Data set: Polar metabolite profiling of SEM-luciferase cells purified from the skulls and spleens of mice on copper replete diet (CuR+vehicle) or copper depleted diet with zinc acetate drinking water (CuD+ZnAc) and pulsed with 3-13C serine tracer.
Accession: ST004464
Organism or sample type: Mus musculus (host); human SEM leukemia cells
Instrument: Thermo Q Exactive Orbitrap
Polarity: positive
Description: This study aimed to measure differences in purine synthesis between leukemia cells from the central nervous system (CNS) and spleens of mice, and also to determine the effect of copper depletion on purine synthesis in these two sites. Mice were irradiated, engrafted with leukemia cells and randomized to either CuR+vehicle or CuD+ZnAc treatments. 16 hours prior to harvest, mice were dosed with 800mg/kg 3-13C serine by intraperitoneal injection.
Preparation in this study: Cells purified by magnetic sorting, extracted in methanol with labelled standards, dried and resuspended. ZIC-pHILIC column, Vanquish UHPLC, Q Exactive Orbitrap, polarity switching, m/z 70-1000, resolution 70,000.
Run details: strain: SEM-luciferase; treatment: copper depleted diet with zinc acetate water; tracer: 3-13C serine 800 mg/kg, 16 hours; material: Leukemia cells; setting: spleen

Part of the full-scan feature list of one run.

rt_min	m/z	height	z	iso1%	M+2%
7.66	709.039	9.4e6	1	10	-
7.66	446.028	5.3e6	-	-	-
7.66	336.039	4.5e6	-	-	-
7.66	444.031	4.4e6	-	-	-
7.66	448.025	3.4e6	-	-	-
7.66	177.043	3.0e6	-	-	-
7.66	501.023	2.5e6	-	-	-
7.66	707.042	2.2e6	1	10	-
7.66	233.072	2.1e6	-	-	-
7.66	391.034	2.1e6	-	-	-
7.66	393.031	2.1e6	-	-	-
7.66	203.065	2.0e6	-	-	-
7.66	287.034	1.9e6	-	-	-
7.66	721.021	1.3e6	-	-	-
7.66	450.022	1.3e6	-	-	-
7.66	503.020	1.3e6	-	-	-
7.66	395.025	1.0e6	-	-	-
7.66	553.024	1.0e6	-	-	-
7.66	495.032	1.0e6	-	-	-
7.66	314.096	8.3e5	-	-	-
7.68	74.096	8.4e6	1	6	-
7.68	90.055	3.1e6	-	-	-
7.68	177.039	1.7e6	-	-	-
7.68	307.054	1.0e6	1	21	-
7.68	342.087	8.7e5	-	-	-
7.70	362.067	1.6e6	-	-	-
7.70	270.140	1.0e6	-	-	-
7.70	110.071	9.0e5	-	-	-
7.70	189.036	7.8e5	-	-	-
7.72	258.102	4.8e8	1	10	1
7.72	132.076	4.5e7	1	5	1
7.72	165.087	4.3e7	-	-	-
7.72	441.137	1.9e7	1	18	3
7.72	156.076	1.1e7	1	7	-
7.72	125.075	7.6e6	-	-	-
7.72	118.079	6.6e6	-	-	-
7.72	102.054	3.1e6	1	5	-
7.72	184.072	2.6e6	-	-	-
7.72	230.091	2.3e6	-	-	-
7.72	164.084	1.9e6	-	-	-
7.72	124.999	1.6e6	-	-	-
7.72	259.100	1.5e6	-	-	-
7.72	347.042	1.5e6	-	-	-
7.72	107.065	9.9e5	-	-	-
7.72	499.186	9.2e5	-	-	-
7.72	284.097	9.0e5	-	-	-
7.72	442.102	8.8e5	-	-	-
7.74	410.051	1.7e6	1	12	-
7.74	358.055	1.3e6	-	-	-
7.74	78.067	9.3e5	-	-	-
7.74	393.083	8.3e5	1	26	-
7.76	457.278	2.2e6	-	-	-
7.76	355.052	2.0e6	1	15	-
7.76	352.305	1.5e6	-	-	-
7.76	664.427	1.3e6	1	31	-
7.76	620.402	1.2e6	1	30	-
7.76	576.376	1.1e6	1	35	-
7.76	336.312	1.1e6	1	24	-
7.76	354.320	9.7e5	-	-	-
7.76	663.419	9.6e5	-	-	-
7.76	412.367	9.1e5	1	22	-
7.76	460.177	8.7e5	-	-	-
7.76	410.352	8.3e5	-	-	-
7.76	276.186	8.0e5	-	-	-
7.76	444.306	7.6e5	-	-	-
7.76	760.553	7.1e5	1	29	-
7.78	141.065	7.1e5	-	-	-
7.80	118.086	1.4e7	-	-	-
7.80	280.082	4.0e6	-	-	-
7.80	246.085	9.0e5	-	-	-
7.80	115.123	7.4e5	-	-	-
7.82	74.096	9.3e6	-	-	-
7.82	113.107	2.3e6	1	7	-
7.82	444.354	2.0e6	-	-	-
7.82	167.154	1.6e6	1	12	-
7.82	100.112	1.4e6	-	-	-
7.84	90.055	1.0e7	1	4	-
7.84	94.062	2.8e6	-	-	-
7.84	184.180	8.1e5	-	-	-
7.97	315.068	1.9e6	1	10	-
7.97	419.059	9.6e5	-	-	-
8.05	319.050	2.1e6	1	9	-
8.05	232.038	2.0e6	-	-	-
8.05	221.000	1.9e6	-	-	-
8.05	459.048	7.8e5	-	-	-
8.07	104.107	2.2e7	-	-	-
8.07	348.054	1.5e7	1	13	3
8.07	336.076	1.5e7	1	10	4
8.07	647.424	7.6e6	-	-	-
8.07	234.072	1.0e6	-	-	-
8.07	437.067	9.3e5	1	16	-
8.09	333.072	2.8e7	1	14	4
8.09	136.061	1.3e6	1	11	-
8.09	292.104	1.1e6	-	-	-
8.10	203.066	7.7e5	-	-	-
8.10	166.070	7.1e5	-	-	-
8.12	130.049	4.4e7	1	5	1
8.12	192.049	4.7e6	-	-	-
8.12	664.082	4.1e6	1	27	7
8.12	410.051	1.0e6	1	13	-
8.14	147.076	7.7e7	1	6	-
8.14	126.021	6.7e7	1	2	4
8.14	144.982	4.3e6	1	5	45
8.14	148.003	3.3e6	-	-	-
8.14	251.030	2.5e6	-	-	-
8.14	167.048	1.6e6	-	-	-
8.14	123.055	1.2e6	-	-	-
8.14	101.071	9.7e5	-	-	-
8.16	171.076	2.1e6	-	-	-
8.18	552.066	9.2e5	-	-	-
8.22	104.107	2.1e7	-	-	-
8.22	351.039	8.2e5	-	-	-
8.24	84.044	3.1e6	-	-	-
8.26	368.063	1.0e7	1	14	-
8.26	373.019	4.2e6	-	-	-
8.26	233.072	1.9e6	-	-	-
8.26	394.057	1.3e6	-	-	-
8.26	249.102	1.2e6	-	-	-
8.31	177.039	1.8e7	1	6	-
8.31	194.065	3.1e6	-	-	-
8.31	129.018	1.6e6	-	-	-
8.31	206.064	1.3e6	-	-	-
8.31	95.012	1.3e6	-	-	-
8.31	232.077	9.6e5	-	-	-
8.31	237.001	7.7e5	-	-	-
8.31	250.050	7.4e5	-	-	-
8.31	386.073	7.2e5	-	-	-
8.33	365.087	1.6e6	1	13	-
8.33	473.090	8.5e5	1	19	-
8.35	104.107	2.4e7	-	-	-
8.37	360.133	7.4e5	-	-	-
8.39	361.040	8.7e6	1	13	-
8.39	338.327	4.7e6	1	25	-
8.39	217.079	4.6e6	1	9	-
8.39	141.018	3.9e6	-	-	-
8.39	378.064	3.1e6	1	17	-
8.39	360.044	2.3e6	-	-	-
8.39	276.989	1.3e6	-	-	-
8.39	189.086	8.0e5	-	-	-
8.41	228.087	7.9e5	-	-	-
8.47	383.020	1.3e7	1	14	3
8.47	199.021	3.7e6	-	-	-
8.47	382.023	3.4e6	-	-	-
8.47	263.080	2.4e6	1	8	-
8.47	105.110	1.5e6	-	-	-
8.47	276.062	1.3e6	1	13	-
8.47	377.068	8.8e5	-	-	-
8.47	398.991	8.7e5	-	-	-
8.49	134.044	1.1e7	1	5	-
8.49	133.060	7.3e6	1	5	-
8.49	88.039	4.3e6	-	-	-
8.49	102.127	4.2e6	1	6	-
8.49	191.065	2.2e6	1	7	-
8.49	177.086	1.7e6	1	7	-
8.49	393.083	1.6e6	1	17	-
8.49	347.056	1.3e6	-	-	-
8.49	342.087	1.0e6	1	12	-
8.54	104.107	2.7e7	-	-	-
8.54	102.054	6.3e6	-	-	-
8.54	294.073	1.3e6	1	10	-
8.56	375.022	3.3e6	1	23	-
8.56	551.038	1.6e6	1	26	-
8.56	284.019	7.1e5	-	-	-
8.58	293.088	3.7e8	1	11	2
8.58	416.045	2.2e6	1	26	-
8.60	160.060	8.9e6	1	7	-
8.60	136.063	3.5e6	-	-	-
8.60	171.076	2.8e6	1	11	-
8.60	132.065	2.3e6	1	7	-
8.60	247.086	1.4e6	-	-	-
8.60	153.070	8.1e5	-	-	-
8.60	689.067	7.9e5	1	43	-
8.60	440.056	7.6e5	1	42	-
8.62	148.060	2.8e8	1	0	1
8.62	130.049	5.7e7	1	6	1
8.62	149.063	1.6e7	1	2	1
8.62	84.044	1.0e7	1	7	-
8.62	102.054	1.0e7	1	5	-
8.62	293.071	2.2e6	-	-	-
8.62	293.074	1.8e6	-	-	-
8.62	346.004	1.2e6	-	-	-
8.62	293.110	9.4e5	-	-	-
8.64	491.070	2.5e7	1	29	12
8.64	154.074	1.5e7	-	-	-
8.64	507.044	8.3e6	1	21	-
8.64	74.096	4.5e6	-	-	-
8.64	76.039	1.2e6	-	-	-
8.64	490.062	7.8e5	-	-	-
8.66	293.101	1.9e6	-	-	-
8.66	148.065	1.3e6	-	-	-
8.68	83.060	1.7e6	-	-	-
8.70	315.056	1.4e8	1	19	13
8.70	629.093	9.8e6	1	47	36
8.70	462.094	8.0e6	1	29	12
8.70	337.035	7.4e6	1	18	13
8.70	513.048	3.1e6	1	33	23
8.70	645.071	1.7e6	1	34	18
8.70	713.039	1.5e6	1	39	23
8.70	372.052	8.6e5	1	19	-
8.70	478.069	7.9e5	-	-	-
8.72	331.031	5.6e6	1	10	3
8.72	74.096	5.5e6	-	-	-
8.72	106.049	2.5e6	-	-	-
8.72	110.056	2.2e6	-	-	-
8.72	100.112	1.9e6	-	-	-
8.72	498.103	1.3e6	1	28	14
8.72	651.075	1.1e6	1	53	40
8.72	88.112	1.0e6	-	-	-
8.72	331.040	1.0e6	1	16	15
8.72	711.006	9.5e5	1	42	-
8.74	130.158	3.9e6	-	-	-
8.74	530.089	9.9e5	1	36	20
8.77	216.060	5.2e6	1	7	-
8.77	134.044	3.0e6	-	-	-
8.79	315.067	6.5e7	1	10	2
8.79	238.040	8.3e5	-	-	-
8.81	410.051	1.6e6	-	-	-
8.85	185.076	2.8e6	-	-	-
8.85	171.185	7.7e5	-	-	-
8.87	162.075	6.9e6	1	7	-
8.87	130.158	5.9e6	-	-	-
8.87	139.055	4.1e6	-	-	-
8.87	144.065	1.9e6	-	-	-
8.87	221.000	1.4e6	-	-	-
8.87	116.034	8.5e5	-	-	-
8.87	263.080	8.0e5	-	-	-
8.87	140.126	7.7e5	-	-	-
8.89	134.044	1.2e7	1	6	-
8.89	88.039	2.3e6	-	-	-
8.89	206.053	1.2e6	-	-	-
8.91	184.072	5.1e7	-	-	-
8.91	176.102	1.7e7	1	7	-
8.91	159.076	1.4e7	1	7	-
8.91	399.122	1.5e6	1	22	-
8.91	347.001	1.5e6	1	15	-
8.91	477.052	1.1e6	1	20	-
8.91	113.070	8.8e5	-	-	-
8.91	383.020	8.6e5	-	-	-
8.93	180.086	9.7e5	-	-	-
8.95	130.158	6.2e6	-	-	-
8.95	459.048	2.3e6	1	21	-
8.95	345.993	2.1e6	-	-	-
8.95	262.043	1.4e6	-	-	-
8.97	505.039	3.1e7	1	23	-
8.97	508.040	1.7e7	1	16	8
8.97	419.059	3.4e6	1	19	-
8.97	317.042	1.3e6	1	11	-
8.97	530.021	1.3e6	1	22	-
8.97	437.067	1.1e6	1	22	-
8.97	454.093	9.9e5	1	19	-
9.02	130.158	6.0e6	-	-	-
9.02	507.033	2.5e6	-	-	-
9.02	527.018	2.1e6	-	-	-
9.04	230.061	2.0e6	1	11	-
9.08	102.127	4.3e6	-	-	-
9.10	354.995	6.8e6	1	11	57
9.10	358.990	2.4e6	1	12	-
9.10	173.020	1.9e6	-	-	-
9.18	216.045	1.0e6	-	-	-
9.18	321.040	7.7e5	-	-	-
9.18	301.041	7.3e5	-	-	-
9.21	198.036	1.8e6	1	9	-
9.23	176.055	6.6e6	1	7	-
9.23	349.999	4.1e6	1	7	-
9.23	457.278	1.1e6	1	24	-
9.23	489.085	1.1e6	1	19	-
9.25	335.044	9.3e5	1	13	-
9.27	325.029	7.9e5	-	-	-
9.29	349.001	1.6e6	-	-	-
9.33	363.037	1.8e6	1	14	-
9.33	721.473	1.3e6	-	-	-
9.35	224.073	8.1e5	-	-	-
9.37	166.070	2.2e7	1	5	1
9.37	175.071	3.6e6	-	-	-
9.37	648.428	3.4e6	1	25	4
9.39	428.011	5.9e6	1	14	4
9.41	204.085	9.6e5	-	-	-
9.41	365.087	8.8e5	1	12	-
9.41	255.003	8.4e5	-	-	-
9.41	630.037	7.1e5	1	23	-
9.43	192.049	4.3e6	1	8	-
9.43	608.054	3.1e6	1	23	6
9.43	360.097	2.1e6	1	12	-
9.43	233.022	1.8e6	-	-	-
9.43	407.021	1.2e6	1	12	-
9.43	112.039	8.4e5	-	-	-
9.43	446.069	7.6e5	-	-	-
9.45	210.059	5.3e6	1	6	-
9.45	174.039	1.1e6	-	-	-
9.50	102.127	7.3e6	-	-	-
9.50	365.050	4.2e6	1	11	3
9.50	348.054	1.1e6	1	16	51
9.52	165.087	3.5e6	-	-	-
9.52	402.066	1.8e6	1	13	-
9.52	278.078	1.3e6	1	11	-
9.52	321.079	1.2e6	-	-	-
9.52	428.059	1.2e6	-	-	-
9.52	251.081	8.8e5	-	-	-
9.52	322.063	8.4e5	-	-	-
9.52	296.086	8.2e5	-	-	-
9.52	384.058	7.4e5	-	-	-
9.60	249.039	7.9e5	-	-	-
9.66	349.038	4.9e6	1	13	3
9.66	137.045	2.4e6	1	7	-
9.66	371.017	8.4e5	-	-	-
9.66	490.044	7.6e5	1	15	-
9.68	142.026	1.3e7	-	-	-
9.68	164.008	2.2e6	-	-	-
9.68	283.036	1.4e6	-	-	-
9.68	231.007	1.3e6	-	-	-
9.83	104.107	1.1e7	1	6	-
9.93	263.080	8.7e5	-	-	-
10.18	447.042	1.5e6	1	14	-
10.18	347.042	8.7e5	-	-	-
10.18	324.045	7.9e5	-	-	-
10.20	342.087	1.4e6	-	-	-
10.24	444.354	1.9e6	1	27	-
10.30	88.112	3.7e6	-	-	-
10.45	231.007	1.3e6	-	-	-
10.47	252.987	1.3e6	-	-	-
10.47	181.008	7.5e5	-	-	-
10.49	404.987	1.6e6	-	-	-
10.49	584.055	1.2e6	1	21	-
10.63	588.975	9.8e5	1	28	17
10.63	422.013	8.6e5	1	12	-
10.64	507.970	7.2e6	1	15	4
10.64	529.937	3.6e6	1	26	16
10.66	570.965	2.7e6	1	29	16
10.66	391.025	7.6e5	1	15	-
10.74	348.054	1.6e6	1	13	-
10.76	428.011	7.8e5	1	15	-
10.84	74.096	6.6e6	-	-	-
10.94	74.096	6.5e6	-	-	-
10.99	74.096	6.8e6	-	-	-
11.34	164.066	2.5e6	1	5	15
11.36	123.040	2.2e6	1	11	13
11.36	195.024	1.4e6	1	10	15
11.50	428.059	1.5e6	1	16	4
11.56	293.088	2.0e6	1	10	-
11.58	74.096	7.1e6	-	-	-
11.81	74.096	6.5e6	-	-	-
11.83	547.938	9.9e5	1	25	15
11.83	484.946	9.1e5	1	9	-
11.83	501.972	7.3e5	1	12	-
11.95	361.023	1.9e6	1	16	-
11.95	383.003	1.9e6	1	15	4
11.95	378.047	9.9e5	-	-	-
12.03	243.959	9.5e5	1	8	-
12.03	176.139	8.0e5	-	-	-
12.26	402.066	1.2e6	1	13	-
12.42	74.096	6.6e6	-	-	-
12.89	366.048	1.3e6	1	16	-
12.98	74.096	6.3e6	-	-	-
12.98	367.075	1.1e6	-	-	-
13.63	322.063	2.1e6	1	13	2
13.63	344.043	1.2e6	1	16	-
13.81	137.103	1.6e6	-	-	-
13.81	147.112	1.6e6	1	8	-
13.83	155.126	3.5e6	-	-	-
14.34	175.118	5.7e6	-	-	-
14.34	184.123	1.1e6	-	-	-
14.36	74.096	5.9e6	-	-	-
14.40	185.126	2.7e7	-	-	-
14.51	74.096	5.8e6	-	-	-
14.53	74.096	5.7e6	-	-	-
15.20	74.096	6.3e6	-	-	-
15.44	74.096	6.7e6	-	-	-
15.53	74.096	6.9e6	-	-	-
15.57	74.096	6.3e6	-	-	-
16.30	74.096	6.8e6	-	-	-
16.46	74.096	6.6e6	-	-	-
16.95	74.096	5.8e6	-	-	-
17.46	128.953	2.4e6	-	-	-
